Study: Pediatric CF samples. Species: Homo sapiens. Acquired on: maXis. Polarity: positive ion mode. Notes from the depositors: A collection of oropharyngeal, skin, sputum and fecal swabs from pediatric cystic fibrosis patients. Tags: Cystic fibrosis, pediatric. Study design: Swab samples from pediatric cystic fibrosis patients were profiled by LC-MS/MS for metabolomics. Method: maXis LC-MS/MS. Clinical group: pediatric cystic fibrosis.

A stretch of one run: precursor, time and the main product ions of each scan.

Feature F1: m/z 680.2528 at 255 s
strong (>30%): 337.1021 365.1343
medium (5-30%): 338.1071 366.1373

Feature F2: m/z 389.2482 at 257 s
strong (>30%): 389.2486
medium (5-30%): 119.0651 137.0571 149.0560 223.0768 235.0719 282.0854 284.1826 285.0820 293.0894

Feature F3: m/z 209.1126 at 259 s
strong (>30%): 105.0278
medium (5-30%): 95.0796 106.0370 107.0449 109.0602 109.1091 149.0545 183.0507 184.0487 199.0402

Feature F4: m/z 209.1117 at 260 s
strong (>30%): 91.0488 105.0288
medium (5-30%): 77.0341 103.0497 107.0451 117.0677 121.0578 149.0587 150.0618 183.0492

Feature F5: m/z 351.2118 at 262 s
strong (>30%): 351.2116
medium (5-30%): 105.0280 178.9997 333.2011 349.1868
weak (<5%): 107.0452 151.0305 215.0193 293.1356 334.1973

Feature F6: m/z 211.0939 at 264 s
strong (>30%): 105.0282
medium (5-30%): 77.0340 81.0336 103.0467 108.0338 129.0733 133.0427 141.0165 141.0350 150.0701

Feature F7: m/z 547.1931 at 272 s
strong (>30%): 337.1025
medium (5-30%): 233.0758 338.1081
weak (<5%): 234.0786

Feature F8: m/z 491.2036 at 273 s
strong (>30%): 107.0454 177.0520 334.1262
medium (5-30%): 149.0533 179.0482 195.0627 252.0809 327.0906 333.1206 335.1325

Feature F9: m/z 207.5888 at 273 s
strong (>30%): 107.0452
medium (5-30%): 77.0350 132.0259 135.0328 158.0526 165.0371 183.0454 189.0228 197.0088 199.0258

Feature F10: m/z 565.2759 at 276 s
strong (>30%): 337.1024
medium (5-30%): 249.1452 251.1608 338.1052

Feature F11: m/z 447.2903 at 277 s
strong (>30%): 447.2913
medium (5-30%): 139.0680 215.0164 227.1258 233.0733 241.0689 263.1243
weak (<5%): 214.0896 251.1576 271.0757

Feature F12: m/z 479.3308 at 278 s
strong (>30%): 251.1588
medium (5-30%): 233.1493 249.1465 252.1644
weak (<5%): 173.1275 216.0753

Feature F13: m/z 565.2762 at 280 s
strong (>30%): 337.1023
medium (5-30%): 251.1595 338.1056
weak (<5%): 563.3616

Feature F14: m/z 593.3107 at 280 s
strong (>30%): 365.1337
medium (5-30%): 277.1795 337.1020 366.1349 367.1358
weak (<5%): 251.1564

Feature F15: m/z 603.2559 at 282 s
strong (>30%): 365.1340
medium (5-30%): 261.1087 366.1374
weak (<5%): 367.1391

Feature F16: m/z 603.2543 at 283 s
strong (>30%): 365.1335
medium (5-30%): 261.1075 337.0995 366.1359

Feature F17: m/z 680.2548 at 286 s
strong (>30%): 337.1039 365.1340
medium (5-30%): 338.1079 366.1390
weak (<5%): 351.2101 445.2325

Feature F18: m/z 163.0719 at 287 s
strong (>30%): 105.0306
medium (5-30%): 77.0342 93.0317 106.0343
weak (<5%): 78.0360

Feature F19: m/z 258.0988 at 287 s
strong (>30%): 105.0295
medium (5-30%): 106.0322 160.9891 163.0724 164.0749 197.0080 215.0192
weak (<5%): 178.9984

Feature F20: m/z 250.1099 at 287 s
strong (>30%): 105.0287 135.0469 199.0417 239.0745
medium (5-30%): 181.0316 200.0448 201.0411 203.0556 221.0630 240.0828

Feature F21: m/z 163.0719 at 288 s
strong (>30%): 105.0288
medium (5-30%): 77.0339 78.0349 106.0346
weak (<5%): 149.1163

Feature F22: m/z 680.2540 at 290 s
strong (>30%): 337.1035 365.1341
medium (5-30%): 177.1092 338.1042 366.1372

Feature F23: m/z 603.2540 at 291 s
strong (>30%): 365.1337
medium (5-30%): 261.1070 366.1373

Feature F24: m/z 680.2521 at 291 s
strong (>30%): 337.1015 365.1345
medium (5-30%): 338.1067 366.1382

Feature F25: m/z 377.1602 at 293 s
strong (>30%): 197.0793 215.0189 258.0988 295.0828 313.0941
medium (5-30%): 105.0294 197.0080 209.0661 277.0717 296.0854

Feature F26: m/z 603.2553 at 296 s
strong (>30%): 261.1063 365.1337
medium (5-30%): 133.0807 262.1122 366.1337 369.1960 387.2018
weak (<5%): 243.0959

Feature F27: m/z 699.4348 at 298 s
strong (>30%): 369.1938 387.2033
medium (5-30%): 133.0820 353.2266 370.1972 388.2067 699.4362

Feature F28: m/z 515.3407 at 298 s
strong (>30%): 277.2130 369.1933 387.2039
medium (5-30%): 195.1323 261.1068 295.2205 350.2235 370.1937 371.2239 388.2087

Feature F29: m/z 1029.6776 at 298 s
strong (>30%): 699.4359 700.4367
medium (5-30%): 261.1057 353.2302 369.1946 387.2050 701.4409
weak (<5%): 697.3768 698.4387

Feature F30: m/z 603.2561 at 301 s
strong (>30%): 365.1347
medium (5-30%): 133.0836 149.0566 261.1070 337.1036 366.1313
weak (<5%): 177.1160 272.1885

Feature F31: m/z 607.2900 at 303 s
strong (>30%): 337.1003 365.1339 366.1341
medium (5-30%): 261.1080 267.1577 293.1711 338.1096 367.1332 387.2052 605.2529

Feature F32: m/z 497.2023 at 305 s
strong (>30%): 259.0934 261.1052
medium (5-30%): 175.1063 194.0832 260.0930 295.0823 377.1507 437.1776 438.1868 497.1953

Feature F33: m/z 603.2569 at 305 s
strong (>30%): 365.1347
medium (5-30%): 259.0921 261.1057 337.1054 366.1401 367.1352

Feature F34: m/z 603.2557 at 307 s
strong (>30%): 261.1076 365.1328
medium (5-30%): 262.1152 337.0992 366.1345
weak (<5%): 149.0548 367.1283

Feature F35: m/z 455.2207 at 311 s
strong (>30%): 455.2235
medium (5-30%): 211.0865 227.1244 229.0929 230.0922 233.0766 247.0993 267.1055 285.1175 399.1808

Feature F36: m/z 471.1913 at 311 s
strong (>30%): 261.1078 263.0778 301.0934
medium (5-30%): 227.0553 233.0700 245.0658 259.1383 262.1062 283.0859 471.1917

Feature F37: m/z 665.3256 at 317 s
strong (>30%): 337.1018 351.2092 353.2281
medium (5-30%): 149.0550 269.1170 321.1656 321.2011 338.1018 365.1334 663.4047

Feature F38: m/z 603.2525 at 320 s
strong (>30%): 365.1328
medium (5-30%): 261.1079 262.1110 337.1043 366.1403 367.1150

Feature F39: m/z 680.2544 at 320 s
strong (>30%): 337.1023 365.1329
medium (5-30%): 338.1041 366.1381

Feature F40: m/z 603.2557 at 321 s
strong (>30%): 365.1340
medium (5-30%): 261.1060 337.0972 366.1392 367.1381
weak (<5%): 196.0854

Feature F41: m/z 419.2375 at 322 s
strong (>30%): 419.2403
medium (5-30%): 161.0935 185.1275 227.1298 261.1097 277.0888 299.0751 318.1665 337.2130 361.2451

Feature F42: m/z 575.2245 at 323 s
strong (>30%): 261.1075 337.1019 365.1309
medium (5-30%): 233.0765 338.1054 366.1327

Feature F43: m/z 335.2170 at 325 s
strong (>30%): 105.0279 106.0313 149.0568 150.0623 335.2151
medium (5-30%): 108.0382 149.1275 215.0180 267.2155 333.2395

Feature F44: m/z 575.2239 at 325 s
strong (>30%): 261.1070 337.1020 365.1342
medium (5-30%): 338.1044 366.1384
weak (<5%): 233.0751

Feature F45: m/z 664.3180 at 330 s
strong (>30%): 337.1025 353.0960
medium (5-30%): 227.1387 338.1066 354.1031
weak (<5%): 149.0547

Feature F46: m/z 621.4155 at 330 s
strong (>30%): 621.4183
medium (5-30%): 89.0548 227.1240 269.1861 293.1622 337.1087 353.0974 354.0995 365.1312 619.3903

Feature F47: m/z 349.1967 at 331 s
strong (>30%): 121.0242 149.0557 165.0518
medium (5-30%): 105.0283 122.0286
weak (<5%): 106.0241 106.0412 135.0933 146.9778 231.0139

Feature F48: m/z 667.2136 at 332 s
strong (>30%): 337.1026 353.0976
medium (5-30%): 338.1058 354.1036 609.2496

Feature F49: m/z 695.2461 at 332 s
strong (>30%): 353.0970 365.1332
medium (5-30%): 337.1023 354.1017 366.1398 367.1325
weak (<5%): 177.1107 338.1098

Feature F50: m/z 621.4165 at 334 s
strong (>30%): 621.4162
medium (5-30%): 190.1186 218.0985 277.1713 321.2029 337.1085 355.1055 365.1332 405.1857 409.2241

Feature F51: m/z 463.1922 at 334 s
strong (>30%): 463.1927
medium (5-30%): 91.0509 151.1134 233.0701 296.8689 347.1065 348.1088 417.2163 443.2828 461.2866

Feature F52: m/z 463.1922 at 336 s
strong (>30%): 463.1902
medium (5-30%): 149.0580 150.0571 188.0820 233.0745 251.1255 283.0404 341.1528 347.1054 387.0740

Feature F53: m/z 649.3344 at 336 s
strong (>30%): 337.1024
medium (5-30%): 335.2169 338.1063

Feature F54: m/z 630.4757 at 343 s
strong (>30%): 319.1829 337.1003
medium (5-30%): 111.1134 241.1145 279.1861 317.1708 335.2161 338.1071 367.1732 381.2260

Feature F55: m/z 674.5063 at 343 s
strong (>30%): 163.0713 337.1003 365.1350 366.1368
medium (5-30%): 133.0879 149.0565 177.1085 314.2553 317.1586 359.1433

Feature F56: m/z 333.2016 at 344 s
strong (>30%): 105.0292 149.0564
medium (5-30%): 150.0612
weak (<5%): 106.0305

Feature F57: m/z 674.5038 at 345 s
strong (>30%): 163.0718 365.1348
medium (5-30%): 149.0551 177.1132 231.0755 253.1494 333.2026 337.1029 338.1046
weak (<5%): 144.0853

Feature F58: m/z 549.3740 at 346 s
strong (>30%): 337.1031
medium (5-30%): 233.0761 338.1033 547.3765 549.3768

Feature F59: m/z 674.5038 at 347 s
strong (>30%): 149.0568 163.0709 337.1024 365.1342
medium (5-30%): 109.0985 117.0864 177.1174 291.2140 333.1998 357.1271

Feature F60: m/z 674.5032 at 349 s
strong (>30%): 149.0579 163.0708 337.1011 365.1338
medium (5-30%): 105.0313 117.0862 163.1097 233.1685 271.1703 359.1430

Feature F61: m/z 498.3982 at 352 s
strong (>30%): 233.0797 261.1074 381.0940
medium (5-30%): 117.0387 155.1045 157.0802 193.1171 234.0813 291.1882 337.1014

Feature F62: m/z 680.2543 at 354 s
strong (>30%): 337.1019 365.1339
medium (5-30%): 338.1072 366.1383

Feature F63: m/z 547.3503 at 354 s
strong (>30%): 337.1022
medium (5-30%): 233.0760 307.0920 338.1071 547.3580
weak (<5%): 125.0909

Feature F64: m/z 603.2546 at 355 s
strong (>30%): 365.1349
medium (5-30%): 91.0610 177.1098 212.0989 221.1359 261.1051 262.1078 291.1934 337.1043 366.1331

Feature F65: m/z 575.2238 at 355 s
strong (>30%): 261.1073 337.1024 365.1327
medium (5-30%): 262.1127 338.1042 366.1381
weak (<5%): 243.0913

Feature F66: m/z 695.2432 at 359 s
strong (>30%): 337.1027 379.1184 381.1306
medium (5-30%): 227.1327 335.2132 337.2055 338.1080 380.1161 382.1339 467.2662

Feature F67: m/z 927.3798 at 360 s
strong (>30%): 923.0068 927.3788
medium (5-30%): 123.0765 233.0768 341.1547 545.0620 807.3375 867.3622 868.3593 924.0108

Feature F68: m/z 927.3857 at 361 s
strong (>30%): 927.3835
medium (5-30%): 613.2834 807.3391 867.3626 868.3761 923.0037
weak (<5%): 248.1540 425.2279 922.0052 924.0110

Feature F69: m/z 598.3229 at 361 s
strong (>30%): 337.1050 409.2218 410.2230 437.2174 595.3287 596.3502 598.3292
medium (5-30%): 133.0818 230.0920 387.2337

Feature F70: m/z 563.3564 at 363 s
strong (>30%): 337.1022
medium (5-30%): 116.0434 149.0559 219.1870 305.1301 335.2175 490.3084 545.3502 561.3233 563.3495

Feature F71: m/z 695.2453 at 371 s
strong (>30%): 381.1296
medium (5-30%): 337.1021 382.1337

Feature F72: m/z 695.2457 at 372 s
strong (>30%): 381.1285
medium (5-30%): 337.1027 382.1334
weak (<5%): 335.2146

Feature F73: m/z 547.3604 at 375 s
strong (>30%): 337.1025
medium (5-30%): 233.0759 335.2172 338.1075 545.3589 547.3580

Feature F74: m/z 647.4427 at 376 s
strong (>30%): 337.1033
medium (5-30%): 149.0562 335.2180
weak (<5%): 338.1055

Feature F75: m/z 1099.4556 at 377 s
strong (>30%): 1099.4596
medium (5-30%): 314.2007 337.1038 338.0990 596.6264 637.0458 793.2270 838.3708 1039.4456 1095.4904

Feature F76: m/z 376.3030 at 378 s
strong (>30%): 105.0287 149.0571 150.0595
medium (5-30%): 105.0529 118.0434 149.1114 163.0735 179.0679 195.1822 267.1367

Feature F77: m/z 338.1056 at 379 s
strong (>30%): 105.0284 149.0584 215.0157 338.1092
medium (5-30%): 163.9886 171.0449 184.0705 216.0168 219.0113 223.0219

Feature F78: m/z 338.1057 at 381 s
strong (>30%): 105.0290 338.1049
medium (5-30%): 106.0274 152.0626 183.0468 211.9581 233.0898 243.1717 264.1171 281.0245

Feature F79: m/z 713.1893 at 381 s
strong (>30%): 399.0732 417.0834
medium (5-30%): 337.1027 371.0783 389.0874 400.0779 401.0752 418.0887
weak (<5%): 149.0544 285.0626

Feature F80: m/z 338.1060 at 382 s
strong (>30%): 105.0277 108.0335 140.1049 149.0551 150.0601 152.0607 163.0458 202.0032 210.9999 215.0199

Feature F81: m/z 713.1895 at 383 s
strong (>30%): 399.0742 417.0841
medium (5-30%): 337.1043 389.0841 400.0789 418.0844 420.0634
weak (<5%): 371.0763 402.0603

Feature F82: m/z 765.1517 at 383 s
strong (>30%): 451.0359 469.0464
medium (5-30%): 452.0397 470.0495 471.0446
weak (<5%): 337.1045 669.3296

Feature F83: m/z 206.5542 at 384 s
strong (>30%): 105.0289 178.9988 197.0102
medium (5-30%): 77.0337 106.0335 135.0373 160.9885 184.0004 198.0146 202.0114

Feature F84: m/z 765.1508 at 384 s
strong (>30%): 451.0365 469.0473
medium (5-30%): 337.1041 452.0382 470.0476 471.0400

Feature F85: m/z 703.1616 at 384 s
strong (>30%): 407.0558
medium (5-30%): 149.0578 389.0432 391.0405 393.2629 408.0602 409.0536
weak (<5%): 285.0661

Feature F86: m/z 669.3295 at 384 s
strong (>30%): 353.0779 373.2226
medium (5-30%): 337.1043 338.1073 354.0777 355.0750 355.2186 374.2286 391.2371 669.3289

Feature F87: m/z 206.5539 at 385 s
strong (>30%): 105.0290 160.9884 178.9981 197.0109
medium (5-30%): 108.9926 147.9792 182.9871 198.0135 200.1768 202.0120

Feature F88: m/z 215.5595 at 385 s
strong (>30%): 105.0297 160.9871 178.9967 197.0081
medium (5-30%): 147.9807 156.0865 165.9877 180.0005 183.9993 202.0136

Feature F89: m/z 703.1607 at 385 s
strong (>30%): 389.0433 407.0547 409.0545
medium (5-30%): 149.0576 337.1048 387.2135 391.0369 408.0590 410.0595 425.0696

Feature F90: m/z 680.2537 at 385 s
strong (>30%): 337.1024 365.1337
medium (5-30%): 338.1053 366.1369

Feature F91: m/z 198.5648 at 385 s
strong (>30%): 105.0278 163.0194 181.0320
medium (5-30%): 77.0257 95.0109 121.0307 180.9999 183.0395 189.0368 197.0090

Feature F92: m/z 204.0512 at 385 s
strong (>30%): 105.0278 178.9977 197.0125
medium (5-30%): 122.0667 165.0182 184.0050 189.0361 195.9736 199.0453 202.0126

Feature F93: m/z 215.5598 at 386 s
strong (>30%): 105.0292 160.9881 178.9976 197.0094
medium (5-30%): 77.0322 106.0280 147.9788 184.0036 202.0107
weak (<5%): 105.1011

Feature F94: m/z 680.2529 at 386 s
strong (>30%): 337.1022 365.1342
medium (5-30%): 338.1042 366.1374

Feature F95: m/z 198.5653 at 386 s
strong (>30%): 105.0289 163.0221 181.0278
medium (5-30%): 101.0174 124.0680 145.0110 165.0176 182.0403 183.0268 189.0379

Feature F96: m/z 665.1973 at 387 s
strong (>30%): 337.1024 353.0770
medium (5-30%): 338.1051 354.0784
weak (<5%): 351.0823 351.1191

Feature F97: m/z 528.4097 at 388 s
strong (>30%): 525.1753 526.1744
medium (5-30%): 105.0302 133.0826 149.0522 150.0615 285.0637 301.0959 371.2242 403.1736

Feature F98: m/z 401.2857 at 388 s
strong (>30%): 401.2875
medium (5-30%): 105.0284 149.0585 197.0114 215.0209
weak (<5%): 160.9842 178.9993 267.0479 287.0031 355.1033

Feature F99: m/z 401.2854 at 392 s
strong (>30%): 401.2838
weak (<5%): 117.0661 122.1020 149.0545 213.0791 215.0155 245.0675 267.0247 357.2418 399.3076

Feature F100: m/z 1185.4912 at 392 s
strong (>30%): 1185.4948
medium (5-30%): 337.1030 338.1099 365.1329 1126.4880
weak (<5%): 233.0837 353.0993 443.2576 564.2037 858.3300
